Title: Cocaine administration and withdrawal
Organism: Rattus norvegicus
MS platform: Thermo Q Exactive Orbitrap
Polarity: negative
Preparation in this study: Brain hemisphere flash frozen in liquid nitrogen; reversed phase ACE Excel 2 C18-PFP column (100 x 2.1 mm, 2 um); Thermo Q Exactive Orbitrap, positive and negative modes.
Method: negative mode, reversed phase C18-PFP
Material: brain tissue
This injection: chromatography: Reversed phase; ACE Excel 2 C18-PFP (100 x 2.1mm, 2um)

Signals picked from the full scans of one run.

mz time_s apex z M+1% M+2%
593.3 347 3.2e4 - - -
763.6 347 2.5e4 - - -
239.2 347 2.5e4 - - -
838.3 347 2.3e4 - - -
374.1 347 2.2e4 - - -
823.5 347 2.1e4 - - -
636.7 347 2.0e4 - - -
433.4 347 1.8e4 - - -
822.4 347 1.6e4 - - -
938.7 347 1.4e4 - - -
601.7 347 1.2e4 - - -
491.4 347 1.1e4 - - -
379.8 347 1.0e4 - - -
629.3 347 9.9e3 - - -
872.4 347 8.9e3 - - -
656.4 347 8.7e3 - - -
324.5 347 8.5e3 - - -
827.5 347 7.8e3 - - -
987.8 347 6.7e3 - - -
616.5 347 6.5e3 - - -
734.4 347 6.4e3 - - -
535.6 347 6.2e3 - - -
917.7 348 2.4e4 - - -
417.5 348 2.2e4 - - -
392.4 348 1.9e4 - - -
824.4 348 1.9e4 - - -
930.1 348 1.8e4 - - -
693.6 348 1.3e4 - - -
405.4 348 1.3e4 - - -
271.3 348 1.3e4 - - -
621.0 348 9.9e3 - - -
984.0 348 7.9e3 - - -
969.6 348 7.7e3 - - -
421.5 348 6.0e3 - - -
890.1 348 2.9e4 - - -
837.7 348 2.1e4 - - -
501.5 348 1.5e4 - - -
728.8 348 1.2e4 - - -
810.3 348 1.2e4 - - -
701.5 348 1.1e4 - - -
741.5 348 1.0e4 - - -
751.5 348 1.0e4 1 67 -
474.4 348 1.0e4 - - -
601.2 348 8.6e3 - - -
251.3 348 7.1e3 - - -
707.6 348 6.9e3 - - -
181.1 348 6.5e3 - - -
435.1 348 5.7e3 - - -
641.6 348 5.7e3 - - -
459.5 349 3.9e4 - - -
821.3 349 3.0e4 - - -
460.5 349 2.1e4 1 36 -
780.5 349 1.7e4 1 76 -
618.6 349 1.2e4 - - -
926.5 349 1.1e4 1 69 -
673.3 349 1.1e4 - - -
947.0 349 1.1e4 1 82 -
680.5 349 1.0e4 - - -
692.7 349 9.4e3 - - -
706.6 349 9.3e3 - - -
684.5 349 8.6e3 - - -
695.7 349 8.6e3 - - -
709.4 349 7.3e3 - - -
847.0 349 6.7e3 - - -
813.2 349 6.5e3 - - -
382.2 349 6.4e3 - - -
587.6 349 6.1e3 - - -
240.4 349 5.5e3 - - -
805.4 349 3.1e4 - - -
789.5 349 2.9e4 - - -
782.5 349 1.2e4 - - -
858.1 349 1.1e4 - - -
906.3 349 1.1e4 - - -
745.7 349 9.5e3 - - -
932.2 349 8.6e3 - - -
919.6 349 7.8e3 - - -
933.5 349 7.5e3 - - -
726.6 349 7.3e3 - - -
677.9 349 7.2e3 - - -
904.5 350 2.7e4 - - -
836.3 350 2.4e4 - - -
952.4 350 2.1e4 - - -
940.7 350 1.2e4 - - -
732.6 350 1.2e4 1 60 -
898.0 350 1.2e4 - - -
972.5 350 1.1e4 - - -
620.6 350 1.0e4 - - -
639.3 350 9.9e3 - - -
504.5 350 9.7e3 - - -
845.6 350 8.6e3 - - -
607.4 350 7.7e3 - - -
993.9 350 7.3e3 - - -
961.7 350 5.8e3 - - -
643.9 350 1.5e4 - - -
872.7 350 1.4e4 - - -
630.1 350 1.3e4 - - -
937.8 350 1.3e4 - - -
914.2 350 1.3e4 1 85 -
911.5 350 1.3e4 - - -
918.2 350 1.3e4 - - -
